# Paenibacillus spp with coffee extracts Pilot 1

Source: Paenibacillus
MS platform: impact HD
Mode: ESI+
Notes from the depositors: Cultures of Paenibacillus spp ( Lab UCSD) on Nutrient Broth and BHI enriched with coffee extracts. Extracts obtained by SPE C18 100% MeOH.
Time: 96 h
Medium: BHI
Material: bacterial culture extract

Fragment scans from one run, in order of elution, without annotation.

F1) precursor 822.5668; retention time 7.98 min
685.4366 : 124, 779.5242 : 169, 779.7741 : 311, 780.0259 : 354, 780.2774 : 248, 780.5268 : 116, 783.5373 : 162, 783.8703 : 238, 802.2127 : 173, 802.5488 : 194, 802.8887 : 937, 803.2227 : 800, 803.5533 : 662, 803.8972 : 266, 804.2264 : 135, 805.2909 : 119, 805.5451 : 214, 818.9020 : 125, 819.5538 : 139, 819.8016 : 129, 820.0544 : 239, 822.5687 : 999

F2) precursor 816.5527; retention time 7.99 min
768.7711 : 177, 769.0163 : 227, 769.2702 : 198, 769.5205 : 254, 779.5293 : 329, 779.7747 : 321, 780.0259 : 464, 780.2782 : 259, 780.5227 : 180, 783.8776 : 278, 784.5416 : 234, 784.8742 : 176, 794.2875 : 189, 801.7972 : 254, 812.7978 : 240, 812.8832 : 243, 813.0479 : 345, 813.2985 : 308, 813.5477 : 342, 814.0504 : 213, 814.5281 : 167, 816.5472 : 999

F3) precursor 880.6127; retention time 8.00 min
783.5389 : 124, 783.8751 : 162, 802.8874 : 176, 803.2245 : 187, 803.5565 : 139, 822.2330 : 183, 822.5703 : 230, 822.9023 : 177, 837.8236 : 97, 841.5663 : 107, 841.8140 : 111, 842.0682 : 162, 860.9296 : 450, 861.2648 : 543, 861.5997 : 434, 861.9339 : 204, 862.2643 : 94, 876.6110 : 99, 876.9450 : 105, 878.3414 : 186, 878.5877 : 94, 880.6128 : 999

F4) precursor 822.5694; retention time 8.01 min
685.4376 : 108, 779.5298 : 118, 779.7769 : 249, 780.0276 : 217, 780.2703 : 161, 783.5376 : 174, 783.8777 : 147, 784.2069 : 115, 798.5522 : 106, 802.5497 : 208, 802.8881 : 910, 803.2226 : 826, 803.5560 : 625, 803.8918 : 253, 804.2244 : 131, 805.2941 : 103, 805.5385 : 101, 805.7919 : 89, 818.9058 : 83, 819.8062 : 187, 820.0532 : 140, 822.5712 : 999

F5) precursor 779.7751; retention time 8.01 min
117.0563 : 173, 268.9815 : 120, 389.2415 : 116, 409.2590 : 109, 467.3050 : 128, 496.3250 : 125, 496.8282 : 99, 525.3458 : 140, 583.3856 : 135, 719.4947 : 156, 719.8306 : 120, 720.1624 : 146, 735.4992 : 161, 735.9958 : 160, 743.2589 : 137, 743.4950 : 99, 776.0298 : 112, 776.2841 : 141, 777.5377 : 153, 777.8770 : 102, 778.2003 : 233, 779.7761 : 999

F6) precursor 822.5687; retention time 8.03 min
685.4409 : 103, 779.5259 : 131, 779.7794 : 195, 780.0308 : 178, 780.2798 : 171, 783.5430 : 131, 783.8759 : 74, 784.2092 : 73, 802.5559 : 125, 802.8896 : 741, 803.2232 : 774, 803.5583 : 443, 803.8885 : 201, 805.2941 : 161, 805.5458 : 92, 805.7950 : 99, 818.9059 : 102, 819.5533 : 76, 819.8059 : 156, 820.0562 : 94, 820.3065 : 81, 822.5704 : 999

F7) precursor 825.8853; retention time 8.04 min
779.5287 : 79, 779.7756 : 112, 780.0304 : 142, 780.2814 : 114, 783.5372 : 191, 783.8751 : 242, 784.2126 : 136, 802.2171 : 98, 802.5512 : 112, 802.8878 : 651, 803.2233 : 999, 803.5560 : 623, 803.8947 : 336, 804.2239 : 119, 805.2944 : 85, 805.5461 : 102, 805.7899 : 89, 822.2374 : 494, 822.5749 : 847, 822.9042 : 604, 823.2386 : 276, 823.5660 : 222

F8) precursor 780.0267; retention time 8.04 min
117.0561 : 83, 175.1072 : 127, 389.2413 : 155, 409.2602 : 111, 438.2814 : 207, 447.2913 : 83, 467.3040 : 97, 496.3196 : 123, 505.3301 : 82, 525.3484 : 100, 719.4974 : 101, 719.8405 : 127, 720.1651 : 132, 736.2427 : 84, 736.4962 : 84, 743.5077 : 80, 758.0212 : 103, 758.2654 : 99, 776.2752 : 124, 777.8772 : 128, 778.1993 : 149, 780.0269 : 999

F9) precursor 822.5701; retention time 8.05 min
685.4412 : 98, 779.5248 : 165, 779.7780 : 211, 780.0270 : 200, 780.2816 : 194, 783.5427 : 116, 783.8790 : 135, 802.2183 : 116, 802.5521 : 133, 802.8909 : 873, 803.2250 : 963, 803.5555 : 536, 803.8921 : 280, 804.2274 : 145, 805.0431 : 120, 805.2961 : 163, 818.9021 : 109, 819.5596 : 109, 819.8101 : 174, 820.0543 : 209, 820.3059 : 143, 822.5706 : 999

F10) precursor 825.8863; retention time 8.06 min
779.7767 : 133, 780.0291 : 141, 783.5398 : 239, 783.8799 : 139, 784.2087 : 135, 784.5471 : 59, 802.2211 : 91, 802.5490 : 151, 802.8889 : 600, 803.2238 : 856, 803.5573 : 586, 803.8917 : 341, 804.2292 : 144, 805.2954 : 112, 805.5418 : 104, 821.9034 : 67, 822.2369 : 543, 822.5711 : 999, 822.9070 : 627, 823.2364 : 349, 823.5704 : 239, 823.9072 : 62

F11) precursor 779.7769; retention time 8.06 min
157.0762 : 138, 389.2392 : 145, 409.2597 : 129, 438.2782 : 106, 447.2845 : 159, 505.3328 : 116, 719.5012 : 178, 719.8331 : 150, 720.1668 : 115, 720.5032 : 103, 735.4988 : 116, 737.5039 : 103, 743.2464 : 93, 757.5088 : 102, 758.2581 : 92, 776.0233 : 142, 776.2775 : 140, 776.5258 : 96, 777.5363 : 170, 777.8666 : 96, 778.2033 : 185, 779.7782 : 999

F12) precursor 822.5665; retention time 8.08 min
685.4313 : 73, 779.5229 : 78, 779.7740 : 182, 780.0220 : 211, 780.2768 : 133, 780.5264 : 96, 783.5331 : 136, 783.8698 : 104, 802.5452 : 113, 802.8868 : 665, 803.2220 : 688, 803.5546 : 484, 803.8863 : 244, 804.2257 : 113, 805.0437 : 76, 805.2919 : 130, 805.5445 : 145, 818.9014 : 69, 819.5581 : 84, 819.8035 : 154, 820.0572 : 115, 822.5668 : 999

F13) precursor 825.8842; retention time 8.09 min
779.7733 : 136, 780.0295 : 110, 783.5359 : 185, 783.8749 : 166, 784.2078 : 120, 802.2090 : 86, 802.5500 : 76, 802.8857 : 766, 803.2225 : 880, 803.5534 : 666, 803.8911 : 361, 804.2228 : 162, 805.2905 : 101, 805.5459 : 102, 822.2350 : 681, 822.5713 : 999, 822.9020 : 683, 823.2358 : 420, 823.5701 : 202, 823.8096 : 75, 823.9075 : 73, 824.0573 : 68

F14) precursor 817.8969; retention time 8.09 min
117.0555 : 57, 554.3661 : 47, 685.4368 : 48, 758.2649 : 49, 768.7661 : 149, 769.2649 : 62, 769.5234 : 82, 779.5282 : 120, 779.7708 : 125, 780.0213 : 152, 780.2686 : 106, 780.5245 : 54, 783.5369 : 92, 783.8749 : 53, 792.8707 : 62, 794.7869 : 47, 798.5497 : 84, 801.7884 : 64, 805.5477 : 64, 816.0505 : 308, 816.2982 : 580, 817.8965 : 999

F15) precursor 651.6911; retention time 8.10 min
172.9551 : 58, 186.9707 : 137, 189.9483 : 52, 214.9447 : 52, 228.9585 : 51, 254.9635 : 84, 268.9810 : 61, 348.8849 : 61, 418.9828 : 63, 438.7915 : 49, 496.3262 : 64, 519.2646 : 78, 554.3683 : 104, 585.4501 : 132, 586.4516 : 61, 609.4184 : 49, 648.3619 : 49, 651.6905 : 999

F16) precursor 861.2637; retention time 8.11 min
783.5405 : 33, 783.8745 : 41, 784.2099 : 30, 802.2161 : 26, 802.5468 : 35, 802.8864 : 275, 803.2217 : 347, 803.5543 : 239, 803.8918 : 133, 804.2206 : 61, 804.5538 : 27, 816.0447 : 25, 816.2964 : 44, 816.5509 : 58, 816.8026 : 29, 841.5820 : 40, 841.8179 : 35, 841.9194 : 45, 842.2553 : 34, 842.3114 : 28, 842.5795 : 21, 861.2643 : 999

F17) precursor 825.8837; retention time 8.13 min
779.5236 : 59, 779.7743 : 65, 780.0225 : 72, 780.2751 : 70, 783.5333 : 82, 783.8724 : 76, 784.2065 : 69, 802.5463 : 72, 802.8853 : 551, 803.2202 : 817, 803.5560 : 471, 803.8892 : 269, 804.2213 : 127, 805.2896 : 55, 805.7930 : 62, 822.2318 : 509, 822.5681 : 999, 822.9043 : 571, 823.2387 : 333, 823.3065 : 60, 823.5689 : 171, 823.9081 : 68

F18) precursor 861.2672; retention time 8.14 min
783.5363 : 36, 783.8759 : 32, 784.2147 : 30, 784.5457 : 19, 802.2194 : 23, 802.5511 : 34, 802.8890 : 288, 803.2241 : 371, 803.5593 : 255, 803.8917 : 147, 804.2248 : 65, 804.5643 : 25, 816.0554 : 25, 816.3017 : 38, 816.5538 : 30, 816.8103 : 26, 841.5849 : 51, 841.8165 : 27, 841.9190 : 31, 842.0718 : 23, 842.5728 : 19, 861.2667 : 999

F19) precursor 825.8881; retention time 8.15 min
779.5293 : 52, 779.7820 : 69, 780.0247 : 65, 780.2788 : 50, 780.5278 : 51, 783.5370 : 79, 783.8751 : 74, 802.2189 : 46, 802.5494 : 65, 802.8889 : 538, 803.2242 : 591, 803.5580 : 475, 803.8917 : 286, 804.2314 : 79, 805.2923 : 49, 805.5420 : 65, 822.2358 : 546, 822.5709 : 999, 822.9067 : 671, 823.2416 : 399, 823.5722 : 170, 823.9120 : 65

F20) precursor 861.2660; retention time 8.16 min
783.5430 : 31, 783.8724 : 31, 784.2076 : 25, 802.2214 : 27, 802.5511 : 33, 802.8879 : 294, 803.2230 : 399, 803.5577 : 300, 803.8934 : 152, 804.2288 : 72, 804.5625 : 23, 816.0514 : 22, 816.3033 : 36, 816.5528 : 38, 816.7988 : 22, 817.0553 : 20, 832.5728 : 19, 841.5808 : 27, 841.8201 : 23, 841.9188 : 39, 842.0677 : 37, 861.2668 : 999

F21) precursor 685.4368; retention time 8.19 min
519.2595 : 6, 685.4364 : 999

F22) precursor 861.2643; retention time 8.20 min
525.3455 : 21, 783.5391 : 22, 783.8730 : 24, 802.2123 : 20, 802.5500 : 29, 802.8862 : 298, 803.2225 : 384, 803.5566 : 304, 803.8909 : 136, 804.2239 : 60, 816.0547 : 24, 816.2967 : 26, 816.5553 : 25, 816.8002 : 23, 836.9099 : 21, 837.2421 : 22, 837.5758 : 20, 841.5768 : 37, 841.8161 : 29, 841.9125 : 27, 842.0707 : 21, 861.2643 : 999

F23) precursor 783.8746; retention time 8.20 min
104.9548 : 13, 438.2842 : 13, 496.3210 : 11, 525.8459 : 12, 670.4539 : 11, 736.2449 : 12, 739.9991 : 13, 742.9925 : 12, 743.2572 : 17, 743.5029 : 17, 768.5150 : 24, 768.7626 : 20, 769.0147 : 38, 769.2701 : 24, 780.0265 : 48, 780.2744 : 76, 780.5238 : 50, 780.7713 : 33, 781.0152 : 11, 781.2635 : 13, 781.5247 : 13, 783.8737 : 999

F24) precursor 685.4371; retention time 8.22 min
685.4366 : 999

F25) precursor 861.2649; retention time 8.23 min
351.2124 : 18, 685.4340 : 16, 783.5399 : 23, 783.8785 : 22, 802.5527 : 33, 802.8896 : 306, 803.2217 : 420, 803.5557 : 320, 803.8907 : 188, 804.2266 : 83, 804.5591 : 18, 816.0534 : 16, 816.2996 : 27, 816.5547 : 27, 816.8009 : 27, 817.0548 : 18, 819.7994 : 16, 837.2396 : 20, 841.8206 : 21, 841.9211 : 24, 842.0726 : 16, 861.2640 : 999

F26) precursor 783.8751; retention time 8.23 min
104.9544 : 14, 124.0537 : 28, 389.2348 : 17, 438.2823 : 20, 496.3272 : 16, 739.5009 : 15, 743.0024 : 26, 743.2582 : 17, 746.7610 : 17, 747.2514 : 17, 768.5154 : 21, 768.7711 : 44, 769.0164 : 36, 769.2662 : 22, 779.7706 : 14, 780.0297 : 65, 780.2769 : 88, 780.5217 : 46, 780.7721 : 29, 781.0151 : 20, 781.2809 : 14, 783.8751 : 999

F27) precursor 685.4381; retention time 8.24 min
685.4377 : 999

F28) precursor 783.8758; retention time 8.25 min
104.9542 : 23, 122.0626 : 17, 124.0529 : 38, 175.1071 : 17, 389.2398 : 18, 409.2626 : 17, 447.2832 : 20, 467.3086 : 24, 607.3953 : 20, 743.2523 : 27, 743.5019 : 20, 768.5212 : 43, 768.7748 : 41, 769.0214 : 56, 769.2643 : 24, 769.5133 : 20, 779.7768 : 22, 780.0215 : 54, 780.2785 : 78, 780.5284 : 72, 780.7773 : 49, 783.8745 : 999

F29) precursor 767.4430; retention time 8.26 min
102.0895 : 91, 685.4383 : 999, 686.4420 : 555, 687.4434 : 141

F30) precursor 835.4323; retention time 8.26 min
173.0512 : 35, 685.4377 : 999, 686.4415 : 482, 687.4451 : 106, 783.5430 : 69, 783.8775 : 52, 784.2090 : 54, 794.2872 : 38, 794.5383 : 38, 803.2284 : 37, 803.5512 : 35, 804.2316 : 31, 832.2390 : 70, 832.5746 : 93, 832.9116 : 44

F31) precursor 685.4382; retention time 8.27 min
685.4379 : 999

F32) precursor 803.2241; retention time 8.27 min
380.2359 : 10, 409.2586 : 9, 438.2806 : 7, 447.2859 : 10, 467.3031 : 13, 496.3251 : 8, 525.3467 : 10, 554.3676 : 7, 583.3902 : 8, 641.4377 : 7, 757.5204 : 7, 757.7581 : 7, 758.0142 : 8, 769.0172 : 7, 783.5405 : 25, 783.8748 : 30, 784.2081 : 18, 784.5424 : 6, 801.0352 : 7, 801.2929 : 12, 801.5453 : 21, 803.2234 : 999

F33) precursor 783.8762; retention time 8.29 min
122.0609 : 19, 124.0543 : 57, 186.0981 : 27, 525.3416 : 20, 737.4914 : 27, 739.1665 : 18, 743.5031 : 27, 743.7609 : 23, 746.7479 : 24, 747.2536 : 18, 761.7740 : 18, 768.5205 : 60, 768.7708 : 52, 769.0099 : 29, 769.2869 : 36, 780.0183 : 34, 780.2778 : 85, 780.5222 : 83, 780.7869 : 47, 781.0350 : 38, 781.2836 : 32, 783.8737 : 999

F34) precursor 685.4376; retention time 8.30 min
685.4371 : 999

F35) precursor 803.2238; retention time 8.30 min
389.2441 : 9, 409.2584 : 10, 438.2820 : 10, 447.2893 : 10, 467.3059 : 11, 496.3279 : 9, 554.3676 : 7, 583.3954 : 9, 679.4558 : 7, 757.7593 : 9, 758.0122 : 13, 758.2627 : 8, 768.7675 : 9, 779.7744 : 7, 783.5413 : 29, 783.8772 : 24, 784.2152 : 7, 786.5348 : 7, 801.0392 : 7, 801.2938 : 11, 801.5447 : 14, 803.2226 : 999

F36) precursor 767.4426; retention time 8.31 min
102.0902 : 78, 685.4371 : 999, 686.4411 : 526, 687.4425 : 110

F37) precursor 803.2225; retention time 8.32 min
186.0988 : 7, 380.2356 : 7, 438.2834 : 10, 438.7807 : 8, 447.2872 : 8, 467.3011 : 14, 496.3262 : 13, 505.3326 : 7, 525.3474 : 12, 525.8435 : 6, 583.3879 : 6, 670.4606 : 9, 758.0079 : 10, 769.0152 : 6, 783.5366 : 22, 783.7772 : 9, 783.8709 : 16, 784.2099 : 9, 795.5417 : 6, 801.2974 : 14, 801.5432 : 16, 803.2225 : 999

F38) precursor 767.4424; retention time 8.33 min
102.0901 : 69, 685.4366 : 999, 686.4409 : 484, 687.4417 : 118

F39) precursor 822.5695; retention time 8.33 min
156.9582 : 24, 158.1246 : 54, 685.4375 : 435, 686.4396 : 172, 687.4410 : 45, 779.7750 : 35, 780.0286 : 28, 780.2765 : 28, 802.8867 : 387, 803.2225 : 410, 803.5568 : 219, 803.8893 : 116, 804.2311 : 57, 805.2971 : 47, 805.5358 : 23, 805.7982 : 23, 818.9008 : 61, 819.5550 : 46, 819.8055 : 78, 820.0507 : 53, 820.3085 : 45, 822.5693 : 999

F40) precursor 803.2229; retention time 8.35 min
117.0558 : 6, 157.0741 : 7, 175.1062 : 6, 186.0967 : 7, 380.2367 : 8, 389.2384 : 8, 409.2583 : 8, 438.2855 : 7, 447.2884 : 8, 467.3072 : 9, 496.3257 : 16, 554.3703 : 11, 583.3870 : 7, 670.4547 : 8, 685.4418 : 8, 757.7673 : 9, 783.5353 : 13, 783.8706 : 10, 801.0394 : 8, 801.3009 : 7, 801.5379 : 15, 803.2228 : 999

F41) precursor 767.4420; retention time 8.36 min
102.0908 : 48, 685.4371 : 999, 686.4395 : 512, 687.4422 : 105

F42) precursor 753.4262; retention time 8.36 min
88.0719 : 61, 685.4371 : 999, 686.4401 : 488, 687.4441 : 123

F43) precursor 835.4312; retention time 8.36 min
685.4372 : 999, 686.4409 : 464, 687.4448 : 103

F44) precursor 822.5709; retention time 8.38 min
156.9604 : 25, 158.1263 : 43, 685.4382 : 493, 686.4409 : 174, 687.4445 : 38, 802.8890 : 298, 803.2258 : 368, 803.5600 : 219, 803.8912 : 97, 804.2214 : 62, 804.5683 : 17, 805.0426 : 23, 805.5406 : 26, 818.5743 : 20, 818.8979 : 29, 819.2411 : 23, 819.5549 : 26, 819.8101 : 59, 820.0531 : 60, 820.3173 : 37, 820.5576 : 24, 822.5707 : 999

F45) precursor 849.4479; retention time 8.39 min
104.9557 : 36, 186.9699 : 32, 685.4386 : 999, 686.4431 : 473, 687.4450 : 104, 802.8864 : 56, 803.2230 : 82, 803.5563 : 54, 803.8986 : 31, 822.2368 : 31, 822.5684 : 52, 822.9047 : 55, 823.2418 : 35

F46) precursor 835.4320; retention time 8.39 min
176.0378 : 31, 685.4388 : 999, 686.4415 : 482, 687.4446 : 129

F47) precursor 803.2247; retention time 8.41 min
380.2361 : 9, 389.2436 : 8, 409.2574 : 11, 438.2801 : 13, 447.2875 : 7, 467.3029 : 9, 496.3250 : 14, 525.3477 : 7, 554.3736 : 12, 563.3765 : 6, 621.4202 : 9, 685.4404 : 9, 737.5004 : 7, 757.5157 : 8, 758.0150 : 7, 758.2623 : 9, 783.2817 : 7, 783.5395 : 11, 801.0400 : 7, 801.2922 : 13, 801.5497 : 12, 803.2245 : 999

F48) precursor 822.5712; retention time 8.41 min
158.1248 : 52, 525.3455 : 19, 685.4388 : 390, 686.4435 : 136, 687.4443 : 38, 779.7690 : 20, 802.8893 : 273, 803.2263 : 402, 803.5567 : 196, 803.8923 : 138, 804.2258 : 33, 804.5583 : 24, 805.0447 : 20, 805.2953 : 18, 818.9119 : 22, 819.5569 : 38, 819.8105 : 64, 820.0610 : 62, 820.3090 : 41, 820.5584 : 27, 820.8102 : 21, 822.5724 : 999

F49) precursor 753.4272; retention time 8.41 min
88.0718 : 53, 685.4383 : 999, 686.4422 : 484, 687.4440 : 121

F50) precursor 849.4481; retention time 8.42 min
186.9690 : 37, 685.4389 : 999, 686.4431 : 432, 687.4460 : 109, 802.8876 : 93, 803.2254 : 118, 803.5595 : 68, 803.8920 : 35, 822.2366 : 40, 822.5730 : 62, 822.9100 : 69, 823.2401 : 48

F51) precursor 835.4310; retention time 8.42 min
685.4385 : 999, 686.4413 : 523, 687.4427 : 139, 803.2225 : 44

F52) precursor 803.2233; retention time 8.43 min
186.0989 : 9, 389.2429 : 10, 409.2584 : 11, 438.2827 : 10, 447.2891 : 8, 467.3035 : 11, 467.8054 : 6, 496.3249 : 15, 525.3448 : 8, 525.8466 : 7, 554.3662 : 7, 583.3887 : 7, 612.4157 : 9, 641.4346 : 6, 679.4635 : 7, 758.0095 : 7, 758.2682 : 10, 783.5411 : 10, 801.0413 : 6, 801.2933 : 15, 801.5466 : 13, 803.2236 : 999

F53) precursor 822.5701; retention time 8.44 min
158.1261 : 24, 409.2564 : 24, 467.2993 : 26, 525.3461 : 22, 685.4373 : 381, 686.4408 : 151, 687.4450 : 40, 802.8878 : 300, 803.2225 : 375, 803.5562 : 235, 803.8912 : 118, 804.2228 : 49, 805.5411 : 25, 805.7891 : 32, 818.5701 : 20, 819.5536 : 40, 819.8043 : 81, 820.0508 : 91, 820.3065 : 50, 820.5494 : 32, 820.7932 : 22, 822.5692 : 999

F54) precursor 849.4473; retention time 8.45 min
186.9716 : 31, 685.4374 : 999, 686.4407 : 509, 687.4453 : 89, 802.8871 : 75, 803.2236 : 101, 803.5535 : 70, 822.2349 : 43, 822.5681 : 100, 822.9064 : 87, 823.2376 : 48, 823.5712 : 33

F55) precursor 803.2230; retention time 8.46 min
117.0563 : 7, 175.1065 : 6, 409.2566 : 7, 409.7587 : 7, 438.2814 : 8, 447.2857 : 10, 467.3024 : 14, 496.3242 : 11, 554.3720 : 7, 583.3895 : 7, 583.8994 : 7, 685.4333 : 6, 737.5024 : 7, 757.5097 : 9, 757.7553 : 7, 758.0161 : 9, 758.2688 : 7, 783.5331 : 10, 795.5513 : 7, 801.2960 : 10, 801.5493 : 13, 803.2221 : 999

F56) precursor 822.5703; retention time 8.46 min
158.1247 : 41, 525.3428 : 21, 554.8693 : 18, 685.4376 : 310, 686.4398 : 117, 687.4464 : 29, 780.0160 : 18, 783.0349 : 18, 783.2766 : 23, 802.8878 : 319, 803.2214 : 398, 803.5549 : 241, 803.8890 : 91, 804.2292 : 34, 805.2861 : 21, 805.8008 : 21, 819.5510 : 32, 819.8040 : 72, 820.0475 : 62, 820.3032 : 48, 820.5574 : 34, 822.5692 : 999

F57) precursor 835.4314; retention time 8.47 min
685.4366 : 999, 686.4397 : 543, 687.4441 : 125, 794.2803 : 31, 794.5380 : 57, 794.7874 : 32, 804.2285 : 30, 831.5628 : 34

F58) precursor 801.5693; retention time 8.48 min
175.1052 : 637, 313.1850 : 512, 380.2326 : 552, 389.2409 : 529, 409.2618 : 886, 438.2781 : 736, 447.2860 : 659, 467.3055 : 640, 505.3291 : 489, 525.3463 : 544, 554.8717 : 569, 757.7624 : 669, 758.0172 : 593, 783.5312 : 999, 783.7818 : 552, 797.5474 : 637, 797.8800 : 560, 798.0432 : 640, 798.2132 : 671, 798.2979 : 692, 798.5439 : 780, 798.7878 : 585

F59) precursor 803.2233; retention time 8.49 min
117.0552 : 9, 175.1073 : 8, 380.2378 : 9, 409.2605 : 12, 438.2809 : 15, 447.2863 : 12, 467.3007 : 15, 496.3265 : 9, 525.3460 : 11, 525.8492 : 8, 554.3661 : 10, 737.5037 : 8, 757.7626 : 8, 758.0084 : 9, 758.5128 : 7, 783.2835 : 8, 783.5272 : 9, 795.5482 : 8, 801.0338 : 6, 801.2948 : 11, 801.5461 : 16, 803.2218 : 999

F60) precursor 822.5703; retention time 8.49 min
158.1247 : 42, 438.2790 : 25, 525.3454 : 22, 685.4372 : 125, 686.4443 : 46, 783.0261 : 21, 783.2822 : 21, 783.5324 : 21, 783.7801 : 21, 802.8879 : 283, 803.2202 : 368, 803.5563 : 209, 803.8911 : 100, 804.2236 : 46, 805.5441 : 22, 819.5511 : 31, 819.8022 : 80, 820.0550 : 73, 820.3055 : 82, 820.5556 : 35, 820.7933 : 34, 822.5696 : 999

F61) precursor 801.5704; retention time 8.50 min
186.1004 : 496, 380.2386 : 449, 409.7594 : 455, 438.2824 : 703, 438.7834 : 488, 447.2866 : 417, 467.3033 : 999, 496.3239 : 434, 496.8281 : 570, 525.3452 : 842, 757.5092 : 544, 757.7528 : 512, 758.0207 : 541, 758.5137 : 466, 783.2766 : 470, 783.5302 : 608, 797.8817 : 503, 798.0416 : 655, 798.2060 : 493, 798.2915 : 700, 798.5406 : 848, 798.7905 : 447

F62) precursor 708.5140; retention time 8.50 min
172.9517 : 57, 439.1957 : 193, 440.2013 : 82, 495.2615 : 999, 496.2714 : 292, 497.2846 : 104, 551.3249 : 780, 552.3301 : 264, 553.3312 : 115, 559.5114 : 57, 607.3928 : 851, 608.3953 : 290, 609.4016 : 79, 663.4543 : 370, 664.4590 : 255, 665.4617 : 87, 666.4571 : 64, 687.9650 : 73, 688.4757 : 78, 706.1550 : 130, 706.4777 : 97, 706.8130 : 105

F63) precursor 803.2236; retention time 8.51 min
117.0555 : 10, 380.2343 : 9, 438.2803 : 13, 447.2849 : 8, 467.3045 : 8, 496.3204 : 9, 496.8201 : 7, 525.3476 : 9, 525.8503 : 9, 554.3713 : 9, 583.3914 : 7, 757.5135 : 12, 757.7596 : 9, 758.0127 : 11, 768.7637 : 8, 783.2809 : 9, 783.5322 : 12, 783.7803 : 8, 784.0255 : 8, 801.3004 : 9, 801.5427 : 15, 803.2231 : 999
